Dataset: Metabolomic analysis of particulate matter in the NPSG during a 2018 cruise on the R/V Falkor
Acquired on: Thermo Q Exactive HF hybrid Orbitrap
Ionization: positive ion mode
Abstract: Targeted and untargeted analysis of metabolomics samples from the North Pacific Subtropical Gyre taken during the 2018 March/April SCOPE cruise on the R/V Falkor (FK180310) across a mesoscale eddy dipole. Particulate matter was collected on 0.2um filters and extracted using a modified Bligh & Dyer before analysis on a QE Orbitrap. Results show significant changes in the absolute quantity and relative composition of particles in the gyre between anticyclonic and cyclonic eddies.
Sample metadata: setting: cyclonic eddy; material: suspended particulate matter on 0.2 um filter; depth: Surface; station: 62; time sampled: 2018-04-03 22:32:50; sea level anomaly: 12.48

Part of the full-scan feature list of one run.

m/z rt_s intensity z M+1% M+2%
336.326 446 6.5e4 - - -
71.050 446 5.2e4 - - -
117.091 446 5.2e4 - - -
329.196 446 4.8e4 - - -
84.056 446 4.6e4 - - -
110.105 446 4.5e4 - - -
319.195 446 4.3e4 - - -
186.954 447 3.3e5 - - -
194.118 447 3.3e5 - - -
207.069 447 2.9e5 - - -
366.051 447 2.2e5 - - -
283.907 447 1.1e5 - - -
284.099 447 7.3e4 - - -
285.904 447 7.0e4 - - -
251.985 447 5.8e4 - - -
286.165 447 5.6e4 - - -
140.071 447 4.3e4 - - -
87.056 448 4.8e4 - - -
157.170 448 4.5e4 - - -
101.108 448 4.5e4 - - -
373.095 449 1.2e5 - - -
137.133 449 5.1e4 - - -
226.946 449 4.9e4 - - -
169.097 449 4.3e4 - - -
165.071 450 1.5e5 - - -
226.983 450 8.9e4 - - -
288.862 450 8.2e4 - - -
243.958 450 6.1e4 - - -
184.133 450 5.9e4 - - -
145.086 450 4.9e4 - - -
281.909 450 4.7e4 - - -
225.079 451 2.2e5 - - -
228.982 451 8.8e4 - - -
272.186 451 4.9e4 - - -
290.860 451 4.9e4 - - -
184.956 452 2.9e5 - - -
142.054 452 5.3e4 - - -
358.169 452 4.9e4 - - -
154.072 452 1.2e5 - - -
200.128 452 4.4e4 - - -
246.097 453 3.1e5 - - -
234.134 453 2.5e5 - - -
204.965 453 1.3e5 - - -
202.967 453 1.2e5 - - -
102.022 453 6.5e4 - - -
96.089 453 5.1e4 - - -
325.164 453 5.0e4 - - -
295.153 453 4.9e4 - - -
161.133 453 4.8e4 - - -
166.071 453 4.7e4 - - -
83.015 456 8.3e4 - - -
198.089 457 8.5e4 - - -
173.081 457 8.2e4 - - -
158.081 457 5.1e4 - - -
153.102 457 4.5e4 - - -
264.181 457 4.0e4 - - -
146.081 458 2.8e5 - - -
181.031 458 2.7e5 - - -
357.166 458 2.7e5 - - -
181.127 458 2.5e5 - - -
134.081 458 1.6e5 - - -
136.076 458 1.5e5 - - -
217.107 458 1.4e5 - - -
416.178 458 1.2e5 - - -
229.978 458 9.9e4 - - -
163.112 458 8.1e4 - - -
165.055 458 7.8e4 - - -
180.044 458 6.7e4 - - -
118.123 458 6.0e4 - - -
241.960 458 5.5e4 - - -
225.021 458 5.5e4 - - -
199.042 458 5.1e4 - - -
159.117 458 4.8e4 - - -
117.103 458 4.4e4 - - -
284.295 458 4.0e4 - - -
303.155 459 6.5e4 - - -
197.009 459 5.2e4 - - -
147.080 459 5.1e4 - - -
120.973 459 4.5e4 - - -
142.123 459 4.2e4 - - -
110.068 460 3.9e4 - - -
226.946 462 4.2e4 - - -
177.058 463 1.6e5 - - -
157.097 463 7.9e4 - - -
101.071 463 5.2e4 - - -
354.051 463 4.5e4 - - -
206.102 463 4.3e4 - - -
126.092 463 4.2e4 - - -
137.133 463 4.2e4 - - -
84.012 464 9.9e4 - - -
220.154 464 4.3e4 - - -
143.049 465 2.0e5 - - -
101.108 465 4.5e4 - - -
84.045 465 4.1e4 - - -
152.074 466 2.7e5 1 18 -
105.074 466 5.5e4 - - -
390.249 466 4.3e4 - - -
313.000 466 4.2e4 - - -
142.052 467 1.7e5 - - -
182.094 467 1.4e5 - - -
